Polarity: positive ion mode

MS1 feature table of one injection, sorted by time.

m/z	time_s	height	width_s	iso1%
186.953	1146	2.6e1	5	-
117.937	1147	4.7e1	6	-
135.946	1147	4.3e1	24	-
146.935	1148	2.2e1	9	-
263.868	1148	1.7e1	5	-
158.001	1148	1.0e1	4	-
112.955	1148	9.1e0	5	-
146.939	1149	2.7e1	19	-
101.969	1149	7.8e0	10	-
117.934	1149	4.6e1	3	-
100.934	1149	1.6e1	5	-
114.967	1149	1.4e1	8	-
258.884	1151	2.3e1	5	-
107.953	1152	2.6e1	9	-
117.938	1153	4.8e1	16	-
128.953	1153	4.1e1	12	-
101.961	1154	7.1e0	4	-
102.013	1154	4.8e0	4	-
408.778	1155	1.0e1	5	-
142.962	1156	2.3e1	14	-
116.948	1156	6.1e0	8	-
102.009	1156	5.1e0	4	-
100.933	1158	2.3e1	5	-
112.952	1159	8.1e0	5	-
246.865	1159	1.4e1	4	-
241.887	1160	1.0e1	4	-
102.091	1160	8.1e0	6	-
143.962	1160	2.8e1	8	-
140.996	1160	5.1e0	5	-
163.943	1162	1.8e1	12	-
106.997	1162	8.1e0	4	-
159.968	1163	9.1e0	3	-
117.935	1164	3.8e1	7	-
142.964	1164	2.0e1	8	-
235.865	1164	1.3e1	4	-
145.930	1165	4.4e1	13	-
107.951	1165	2.3e1	16	-
102.084	1165	5.1e0	4	-
133.953	1165	4.1e0	6	-
